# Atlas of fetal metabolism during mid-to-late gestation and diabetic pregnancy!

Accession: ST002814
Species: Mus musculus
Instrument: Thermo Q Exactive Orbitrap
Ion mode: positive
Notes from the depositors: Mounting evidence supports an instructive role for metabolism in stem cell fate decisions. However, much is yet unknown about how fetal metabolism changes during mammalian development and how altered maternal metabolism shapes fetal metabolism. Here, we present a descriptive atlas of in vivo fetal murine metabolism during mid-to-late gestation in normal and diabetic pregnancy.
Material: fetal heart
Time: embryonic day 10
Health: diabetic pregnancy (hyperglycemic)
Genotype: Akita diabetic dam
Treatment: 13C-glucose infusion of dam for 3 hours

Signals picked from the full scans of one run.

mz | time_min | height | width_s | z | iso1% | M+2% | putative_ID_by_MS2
130.0865 | 5.64 | 1.8e6 | 22 | 1 | 7 | - | C6H12NO2+
119.0899 | 5.64 | 1.2e6 | 25 | - | - | - |
72.0816 | 5.64 | 7.4e5 | 22 | 1 | 5 | - |
378.1330 | 5.69 | 9.5e5 | 31 | - | - | - |
152.0568 | 5.69 | 7.7e5 | 28 | 1 | 10 | - |
316.1157 | 5.74 | 1.4e6 | 16 | 1 | 11 | - |
116.0710 | 5.79 | 1.2e8 | 12 | - | - | - |
116.0562 | 5.85 | 1.2e6 | 12 | - | - | - |
116.0535 | 5.85 | 3.5e5 | 15 | - | - | - |
327.1584 | 5.90 | 2.3e6 | 38 | 1 | 13 | 5 |
116.0877 | 5.90 | 5.6e5 | 25 | 1 | 7 | - |
116.0794 | 5.90 | 4.3e5 | 28 | 1 | 8 | - |
116.0823 | 5.90 | 4.3e5 | 19 | - | - | - |
160.0970 | 5.90 | 3.1e5 | 28 | 1 | 11 | - |
231.1341 | 5.95 | 3.7e6 | 25 | 1 | 11 | 2 | C10H19N2O4+
116.0852 | 5.95 | 1.9e6 | 13 | 1 | 3 | - |
116.0734 | 5.95 | 1.7e6 | 12 | 1 | 17 | 43 |
116.0749 | 5.95 | 1.5e6 | 22 | - | - | - |
116.1047 | 5.95 | 1.5e6 | 32 | 1 | 7 | - |
116.0758 | 5.95 | 1.2e6 | 19 | - | - | - |
116.0625 | 5.95 | 5.7e5 | 22 | - | - | - |
116.0771 | 5.95 | 5.6e5 | 22 | 1 | 6 | - |
116.0710 | 6.00 | 1.7e8 | 22 | 1 | 0 | 1 |
170.0925 | 6.00 | 2.8e6 | 45 | 1 | 7 | - | C7H12N3O2+
70.0659 | 6.00 | 1.0e6 | 29 | 1 | 5 | - |
117.0681 | 6.00 | 6.4e5 | 29 | - | - | - |
138.0526 | 6.00 | 6.1e5 | 22 | - | - | - |
162.1125 | 6.06 | 1.7e7 | 9 | - | - | - | C7H16NO3+
160.1332 | 6.06 | 2.3e6 | 9 | - | - | - |
116.0840 | 6.06 | 1.6e6 | 13 | 1 | 3 | 86 |
122.0813 | 6.06 | 1.1e6 | 9 | - | - | - |
116.0587 | 6.06 | 8.6e5 | 22 | 1 | 14 | - |
117.0742 | 6.11 | 1.1e7 | 32 | 1 | 7 | 2 |
116.1036 | 6.11 | 1.1e6 | 32 | - | - | - |
116.0369 | 6.11 | 8.7e5 | 25 | 1 | 10 | - |
116.0388 | 6.16 | 6.3e5 | 20 | - | - | - |
122.0815 | 6.22 | 3.4e6 | 23 | 1 | 4 | - |
162.1666 | 6.22 | 7.2e5 | 20 | 1 | 7 | - |
136.0759 | 6.22 | 3.5e5 | 29 | - | - | - |
182.0814 | 6.27 | 5.4e6 | 30 | 1 | 10 | - | Tyrosine, C9H11NO3 [M+H]+
162.0590 | 6.27 | 6.7e5 | 17 | - | - | - |
133.0610 | 6.27 | 5.9e5 | 26 | - | - | - |
162.1686 | 6.27 | 5.6e5 | 20 | 1 | 9 | - |
163.1099 | 6.27 | 5.1e5 | 23 | - | - | - |
333.1690 | 6.27 | 4.9e5 | 26 | 1 | 11 | - |
165.0548 | 6.27 | 3.4e5 | 30 | 1 | 10 | - |
162.1030 | 6.27 | 3.2e5 | 23 | - | - | - |
162.1126 | 6.33 | 1.3e8 | 26 | 1 | 8 | 1 | C7H16NO3+
160.1335 | 6.33 | 1.7e7 | 26 | 1 | 8 | 5 |
146.1177 | 6.33 | 2.8e6 | 23 | 1 | 8 | - | C7H16NO2+
162.1196 | 6.38 | 8.6e5 | 20 | 1 | 9 | 91 |
162.0907 | 6.38 | 7.1e5 | 30 | 1 | 8 | - |
162.1183 | 6.38 | 6.2e5 | 26 | 1 | 12 | 32 |
162.0567 | 6.38 | 5.6e5 | 13 | - | - | - |
175.1079 | 6.44 | 3.6e6 | 23 | 1 | 8 | - |
166.0533 | 6.44 | 1.7e6 | 23 | 1 | 5 | 4 | Methionine sulfoxide, C5H11NO3S [M+H]+
234.0772 | 6.44 | 6.8e5 | 61 | 1 | 9 | - |
260.0742 | 6.44 | 6.2e5 | 23 | 1 | 10 | - | C8H15NNaO7+
220.0818 | 6.44 | 4.9e5 | 36 | 1 | 9 | - |
284.1342 | 6.49 | 6.0e5 | 36 | 1 | 11 | - | C10H22NO8+
104.0712 | 6.55 | 1.9e6 | 36 | 1 | 5 | - |
118.0867 | 6.65 | 1.6e6 | 45 | - | - | - |
205.0687 | 6.76 | 1.4e6 | 16 | 1 | 13 | 6 |
168.0770 | 6.82 | 4.8e6 | 19 | 1 | 8 | - |
158.1542 | 6.82 | 1.5e6 | 22 | 1 | 9 | - |
247.0580 | 6.82 | 8.3e5 | 25 | 1 | 7 | - |
169.0359 | 6.82 | 6.1e5 | 13 | - | - | - |
199.0369 | 6.82 | 5.9e5 | 25 | 1 | 5 | - |
183.0867 | 6.87 | 2.8e6 | 22 | 1 | 12 | 7 |
200.1132 | 6.87 | 8.3e5 | 22 | 1 | 11 | 6 |
189.1068 | 6.87 | 5.0e5 | 19 | - | - | - |
228.1080 | 6.92 | 8.0e5 | 19 | - | - | - |
159.0515 | 6.92 | 6.5e5 | 16 | - | - | - |
713.0676 | 6.97 | 1.9e6 | 16 | 1 | 10 | 79 |
711.0705 | 6.97 | 1.5e6 | 16 | 1 | 11 | - |
282.1186 | 6.97 | 1.3e6 | 25 | 1 | 25 | 17 |
717.0617 | 6.97 | 8.8e5 | 16 | 1 | 6 | 41 |
223.0927 | 6.97 | 8.2e5 | 22 | 1 | 25 | 15 |
709.0735 | 6.97 | 7.7e5 | 16 | 1 | 9 | - |
210.0976 | 6.97 | 4.5e5 | 19 | 1 | 18 | - |
288.1387 | 6.97 | 3.8e5 | 22 | - | - | - |
120.0659 | 7.02 | 3.5e7 | 12 | 1 | 0 | 1 |
212.0953 | 7.02 | 2.6e7 | 38 | 1 | 8 | 5 |
198.0976 | 7.02 | 8.2e6 | 16 | 1 | 20 | 13 |
204.1177 | 7.02 | 2.2e6 | 12 | 1 | 2 | - |
102.0556 | 7.02 | 2.1e6 | 12 | 1 | 5 | - |
142.0478 | 7.02 | 1.7e6 | 12 | - | - | - |
252.1081 | 7.02 | 1.6e6 | 16 | - | - | - | C9H18NO7+
121.0693 | 7.02 | 1.5e6 | 12 | 1 | 13 | - |
180.0869 | 7.02 | 1.1e6 | 19 | 1 | 17 | 12 |
201.1077 | 7.02 | 8.5e5 | 16 | 1 | 20 | 26 |
74.0608 | 7.02 | 7.1e5 | 12 | - | - | - |
234.0975 | 7.02 | 6.3e5 | 16 | 1 | 27 | 21 |
255.1182 | 7.02 | 5.0e5 | 16 | 1 | 25 | 24 |
253.1114 | 7.02 | 4.8e5 | 16 | - | - | - |
164.0296 | 7.02 | 4.2e5 | 12 | - | - | - |
179.0553 | 7.02 | 3.8e5 | 12 | - | - | - |
302.0711 | 7.02 | 3.7e5 | 16 | 1 | 20 | - |
254.1148 | 7.02 | 3.3e5 | 16 | - | - | - |
191.1029 | 7.02 | 3.3e5 | 19 | 1 | 8 | - |
203.0529 | 7.08 | 2.0e6 | 16 | 1 | 22 | 14 |
282.2793 | 7.08 | 1.2e6 | 13 | 1 | 18 | - |
362.0839 | 7.08 | 1.2e6 | 19 | 1 | 9 | - |
290.1349 | 7.08 | 6.0e5 | 19 | 1 | 14 | - |
209.0731 | 7.08 | 5.2e5 | 16 | - | - | - |
263.0738 | 7.08 | 5.1e5 | 16 | - | - | - |
219.0479 | 7.08 | 4.9e5 | 13 | - | - | - |
106.0868 | 7.08 | 4.6e5 | 19 | - | - | - |
280.2638 | 7.08 | 4.3e5 | 13 | 1 | 19 | - |
440.0615 | 7.08 | 3.4e5 | 13 | - | - | - |
132.0659 | 7.13 | 3.7e6 | 9 | - | - | - |
156.0770 | 7.13 | 3.4e6 | 9 | - | - | - |
90.0556 | 7.13 | 1.3e6 | 9 | - | - | - |
336.0875 | 7.13 | 1.1e6 | 19 | 1 | 9 | - |
234.0773 | 7.13 | 8.2e5 | 19 | 1 | 9 | 7 |
258.1256 | 7.13 | 5.8e5 | 28 | 1 | 11 | - |
258.1102 | 7.18 | 7.7e7 | 22 | 1 | 9 | 1 | C8H21NO6P+
280.0922 | 7.18 | 1.9e6 | 13 | 1 | 8 | - | C8H20NO6P [M+Na]+
309.1293 | 7.24 | 1.2e6 | 28 | 1 | 33 | 24 |
383.0868 | 7.24 | 4.7e5 | 22 | 1 | 11 | - |
90.0556 | 7.29 | 1.8e7 | 13 | 1 | 9 | 6 |
132.0668 | 7.29 | 5.9e6 | 16 | 1 | 6 | - |
148.0040 | 7.29 | 4.6e5 | 47 | - | - | - |
315.1494 | 7.29 | 4.1e5 | 28 | 1 | 11 | - |
79.0219 | 7.29 | 3.6e5 | 106 | - | - | - |
93.0656 | 7.34 | 3.9e6 | 22 | - | - | - |
133.0740 | 7.34 | 1.5e6 | 16 | 1 | 5 | - |
132.0717 | 7.34 | 1.1e6 | 16 | - | - | - |
132.0821 | 7.34 | 9.4e5 | 22 | - | - | - |
132.1168 | 7.34 | 8.2e5 | 10 | 1 | 4 | - |
132.0352 | 7.34 | 6.1e5 | 12 | 1 | 5 | - |
132.0811 | 7.34 | 5.8e5 | 29 | - | - | - |
132.0976 | 7.34 | 4.6e5 | 22 | - | - | - |
149.0823 | 7.34 | 4.1e5 | 12 | - | - | - |
132.0555 | 7.34 | 4.0e5 | 25 | - | - | - |
132.0769 | 7.39 | 1.3e8 | 22 | 1 | 0 | 1 |
133.0802 | 7.39 | 6.2e6 | 22 | 1 | 2 | - |
215.0698 | 7.39 | 2.4e6 | 19 | 1 | 11 | 5 |
108.0118 | 7.39 | 6.9e5 | 9 | - | - | - |
465.0993 | 7.39 | 4.6e5 | 16 | 1 | 15 | - |
590.1136 | 7.39 | 3.0e5 | 19 | 1 | 26 | - |
132.0369 | 7.44 | 8.9e5 | 22 | 1 | 3 | - |
132.1181 | 7.44 | 6.7e5 | 19 | 1 | 5 | - |
110.0718 | 7.44 | 5.3e5 | 53 | - | - | - |
218.0799 | 7.44 | 4.6e5 | 19 | - | - | - |
126.0223 | 7.50 | 2.9e7 | 25 | 1 | 2 | 5 |
251.0367 | 7.50 | 3.6e6 | 22 | 1 | 4 | 9 |
147.0291 | 7.50 | 4.9e5 | 13 | 1 | 11 | 7 |
376.0513 | 7.50 | 4.7e5 | 22 | 1 | 7 | 13 |
143.0488 | 7.55 | 2.8e6 | 25 | 1 | 2 | 5 |
108.0119 | 7.55 | 1.1e6 | 13 | - | - | - |
110.0275 | 7.61 | 6.5e6 | 22 | 1 | 2 | 5 |
235.0419 | 7.61 | 9.9e5 | 22 | 1 | 5 | 8 |
147.0565 | 7.61 | 6.7e5 | 19 | - | - | - |
147.0827 | 7.61 | 5.9e5 | 22 | - | - | - |
147.0717 | 7.61 | 5.8e5 | 25 | - | - | - |
147.1012 | 7.61 | 3.3e5 | 22 | - | - | - |
485.0715 | 7.61 | 3.1e5 | 25 | 1 | 13 | 22 |
147.0766 | 7.66 | 8.4e7 | 25 | 1 | 10 | 7 | Glutamine, C5H10N2O3 [M+H]+
130.0502 | 7.66 | 9.6e6 | 25 | 1 | 12 | 9 |
348.0705 | 7.66 | 4.1e6 | 22 | 1 | 13 | 4 |
664.1170 | 7.66 | 2.1e6 | 22 | 1 | 27 | 10 |
332.5619 | 7.66 | 7.5e5 | 19 | 2 | 26 | - |
148.0737 | 7.66 | 6.5e5 | 25 | 1 | 13 | 7 |
293.1457 | 7.66 | 3.7e5 | 19 | 1 | 17 | 14 |
79.0220 | 7.66 | 3.5e5 | 69 | - | - | - |
146.0927 | 7.71 | 5.8e5 | 22 | - | - | - |
147.1232 | 7.71 | 5.3e5 | 25 | 1 | 9 | 6 |
190.1188 | 7.71 | 3.0e5 | 25 | 1 | 7 | - |
133.0610 | 7.76 | 4.1e6 | 25 | 1 | 5 | - |
446.1872 | 7.81 | 3.0e6 | 22 | 1 | 18 | 4 | C16H32NO13+
147.0979 | 7.81 | 4.2e5 | 29 | 1 | 18 | - |
156.0770 | 7.87 | 1.3e7 | 56 | 1 | 7 | - | C6H9N3O2 [M+H]+
104.0712 | 7.92 | 1.4e6 | 24 | 1 | 6 | - |
118.0867 | 7.92 | 6.9e5 | 318 | - | - | - |
308.0913 | 7.97 | 4.1e6 | 21 | 1 | 11 | 4 |
106.0504 | 7.97 | 1.5e6 | 12 | 1 | 10 | 3 |
190.0712 | 7.97 | 3.3e5 | 18 | - | - | - |
148.0606 | 8.02 | 3.1e7 | 12 | - | - | - |
288.0750 | 8.02 | 1.3e6 | 21 | 1 | 24 | 18 | C8H18NO8S+
216.0634 | 8.02 | 8.9e5 | 18 | 1 | 7 | - |
76.0401 | 8.02 | 8.7e5 | 12 | 1 | 5 | 3 |
294.0951 | 8.02 | 4.6e5 | 21 | - | - | - |
262.0509 | 8.07 | 2.9e6 | 37 | - | - | - |
184.0378 | 8.07 | 4.7e5 | 18 | - | - | - |
491.1576 | 8.07 | 4.2e5 | 18 | 1 | 16 | - |
399.1297 | 8.07 | 3.7e5 | 15 | - | - | - |
471.1412 | 8.07 | 3.1e5 | 18 | 1 | 34 | - |
149.0641 | 8.12 | 8.2e6 | 22 | - | - | - |
150.0674 | 8.12 | 6.7e6 | 22 | 1 | 18 | 5 |
130.0502 | 8.12 | 1.7e6 | 22 | - | - | - |
395.1616 | 8.12 | 1.6e6 | 25 | 1 | 14 | 5 |
184.0670 | 8.12 | 1.5e6 | 18 | - | - | - |
184.1001 | 8.12 | 1.4e6 | 12 | 1 | 5 | - |
184.1392 | 8.12 | 1.2e6 | 22 | 1 | 5 | - |
184.0822 | 8.12 | 1.1e6 | 22 | - | - | - |
185.0711 | 8.12 | 6.7e5 | 22 | - | - | - |
184.0626 | 8.12 | 6.5e5 | 22 | - | - | - |
184.1073 | 8.12 | 6.2e5 | 22 | 1 | 5 | - |
168.0441 | 8.12 | 3.3e5 | 22 | - | - | - |
